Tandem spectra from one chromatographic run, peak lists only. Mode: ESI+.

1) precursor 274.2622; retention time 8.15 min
strong (>30%): 274.2612
medium (5-30%): 70.0318 88.0460 106.0577 212.2215 254.2372 256.2511

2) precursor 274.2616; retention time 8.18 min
strong (>30%): 274.2616
medium (5-30%): 88.0455 106.0595 212.2206 230.2343 254.2325 256.2490

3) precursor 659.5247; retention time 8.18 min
strong (>30%): 659.5224
medium (5-30%): 319.2184 656.4913 657.4037 657.5046 657.5661
weak (<5%): 119.0605 145.0772 153.0309 175.1290 320.2197 321.2278 352.3897 383.2375 395.3564 410.3672 495.2610 629.5240 656.5557 657.3408

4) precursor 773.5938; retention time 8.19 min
strong (>30%): 771.5780 773.5909
medium (5-30%): 319.2092 355.0623 517.3495 613.4763 615.4824 770.5914
weak (<5%): 109.0724 119.0581 133.0754 147.0952 184.0566 215.1635 313.2668 314.2733 320.2176 321.2364 349.2383 361.1871 429.0813 459.3189 475.3291 477.3586 515.3351 515.3819 518.3491 519.3676 520.3593 614.4765 629.4800 771.4867

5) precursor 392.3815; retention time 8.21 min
strong (>30%): 154.1371 182.1348 364.3857 392.3820
medium (5-30%): 95.0569 155.1362 292.2906 365.3910 366.3916 373.1832
weak (<5%): 105.0422 111.0924 121.0772 139.1066 364.3486

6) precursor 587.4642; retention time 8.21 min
strong (>30%): 331.2144 585.4514 587.4629
medium (5-30%): 137.0328 283.2519 298.2986 332.2176 558.0064 567.5567 584.5015 585.5088
weak (<5%): 133.0785 147.0938 411.3503 487.4000 566.4980 566.5572 585.3630

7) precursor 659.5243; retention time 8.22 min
strong (>30%): 659.5228
medium (5-30%): 319.2128 657.4050 657.5084 657.5723
weak (<5%): 145.0793 147.0931 182.0592 193.1015 237.0952 308.2098 321.2312 331.2178 341.2893 375.2469 377.2580 495.2651 551.3149 607.3932 656.4917 656.5461

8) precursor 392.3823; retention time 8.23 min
strong (>30%): 154.1375 182.1347 364.3851 365.3920 392.3809
medium (5-30%): 95.0555 109.0739 138.1024 155.1403 292.2895 362.3665 375.2051 390.3053
weak (<5%): 70.0320 119.0595 183.1365 294.3006

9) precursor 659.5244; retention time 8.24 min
strong (>30%): 659.5237
medium (5-30%): 319.2161 495.2613 551.3252 657.4036 657.5111
weak (<5%): 109.0752 193.1006 209.0620 211.0774 321.2248 341.2959 347.2119 352.3742 363.1617 375.2444 439.1971 473.4259 491.3729 496.2687 552.3366 607.3909 608.3848 656.5432 656.6027 657.4716 657.5963

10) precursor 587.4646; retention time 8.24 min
strong (>30%): 331.2154 587.4645
medium (5-30%): 332.2187 584.4980 585.4448 585.5016
weak (<5%): 93.0423 123.0536 168.1165 260.1798 283.2508 333.2259 487.3811 558.0260 566.4954 584.5447 584.5830

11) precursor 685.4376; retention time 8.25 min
strong (>30%): 685.4371

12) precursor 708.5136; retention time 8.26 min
strong (>30%): 495.2633 551.3268 552.3304 607.3907 608.3936 663.4543 664.4567
medium (5-30%): 439.1978 496.2639 553.3347 609.3950 665.4630
weak (<5%): 440.2060 497.2716 705.6005 708.5144

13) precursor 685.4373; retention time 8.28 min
strong (>30%): 685.4371

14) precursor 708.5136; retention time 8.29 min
strong (>30%): 495.2632 551.3272 552.3299 607.3903 608.3951 663.4536 664.4577
medium (5-30%): 439.1999 496.2668 553.3327 609.3971 665.4575
weak (<5%): 440.2014 497.2700

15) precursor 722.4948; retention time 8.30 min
strong (>30%): 685.4371 686.4409
medium (5-30%): 495.2630 496.2668 551.3273 552.3292 607.3914 608.3940 663.4542 664.4583
weak (<5%): 439.1989

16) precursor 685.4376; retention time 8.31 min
strong (>30%): 685.4377

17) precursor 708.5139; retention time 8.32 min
strong (>30%): 495.2633 551.3271 552.3312 607.3909 608.3939 663.4537 664.4579
medium (5-30%): 439.1988 440.2045 496.2673 497.2689 553.3337 609.3969 665.4572

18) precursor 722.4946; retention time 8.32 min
strong (>30%): 685.4369
medium (5-30%): 495.2635 496.2662 551.3271 552.3305 607.3904 608.3945 663.4545 664.4579 686.4403
weak (<5%): 439.1988

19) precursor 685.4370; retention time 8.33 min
strong (>30%): 685.4371

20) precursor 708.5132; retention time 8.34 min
strong (>30%): 495.2630 551.3270 552.3299 607.3906 608.3933 663.4548 664.4588
medium (5-30%): 439.1988 496.2651 553.3347 609.3961 665.4603
weak (<5%): 440.2014 497.2699

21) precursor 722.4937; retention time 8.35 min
strong (>30%): 685.4369 686.4403
medium (5-30%): 495.2627 496.2662 551.3267 552.3304 607.3905 608.3948 663.4546 664.4576
weak (<5%): 439.1990

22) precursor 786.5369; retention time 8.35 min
strong (>30%): 124.0615 551.3275 607.3909
medium (5-30%): 125.0614 495.2628 496.2651 552.3319 608.3937 663.4551 664.4573
weak (<5%): 609.4007

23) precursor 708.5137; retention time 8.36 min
strong (>30%): 495.2630 496.2667 551.3278 552.3301 607.3907 608.3934 663.4545 664.4581
medium (5-30%): 439.1981 497.2690 553.3349 609.3961 665.4609
weak (<5%): 440.2009

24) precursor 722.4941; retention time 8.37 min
strong (>30%): 685.4372 686.4404
medium (5-30%): 495.2632 496.2665 551.3273 552.3304 607.3915 608.3940 663.4542 664.4580
weak (<5%): 439.1995

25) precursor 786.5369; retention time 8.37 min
strong (>30%): 124.0615 551.3268
medium (5-30%): 125.0622 495.2633 496.2668 552.3285 607.3909 608.3963 663.4539 664.4578
weak (<5%): 122.0709 123.0663 439.1984 553.3318

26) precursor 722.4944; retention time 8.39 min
strong (>30%): 685.4376 686.4411
medium (5-30%): 439.1999 495.2637 496.2663 551.3273 552.3314 607.3912 608.3950 663.4548 664.4576

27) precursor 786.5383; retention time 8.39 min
strong (>30%): 124.0618 551.3274 607.3902
medium (5-30%): 125.0616 495.2637 496.2664 552.3311 608.3954 663.4542 664.4593
weak (<5%): 123.0666 439.2000 553.3326 665.4611

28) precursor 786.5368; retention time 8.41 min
strong (>30%): 124.0617 551.3270 607.3903
medium (5-30%): 125.0613 495.2632 496.2665 552.3319 608.3948 663.4554 664.4570
weak (<5%): 123.0668 439.2002 609.3984 665.4643

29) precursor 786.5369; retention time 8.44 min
strong (>30%): 124.0615 551.3269
medium (5-30%): 125.0619 439.1975 495.2625 496.2668 552.3298 607.3904 608.3941 663.4554 664.4589
weak (<5%): 122.0707 123.0661

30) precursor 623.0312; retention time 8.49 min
strong (>30%): 477.9854 540.0020 623.0320
medium (5-30%): 269.9268 289.9338 291.9265 329.9500 331.9413 351.9498 373.9556 393.9643 413.9721 415.9681 455.9844 475.9896 541.0061 558.0195
weak (<5%): 248.9688 274.9183 287.9347 290.9191 311.9390 411.9744 457.9773 478.9887

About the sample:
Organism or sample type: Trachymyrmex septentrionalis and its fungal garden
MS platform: impact HD
Extract: dichloromethane:methanol 2:1
Latitude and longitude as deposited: 39.87 N, 74.53 W
Material: fungus garden
Title: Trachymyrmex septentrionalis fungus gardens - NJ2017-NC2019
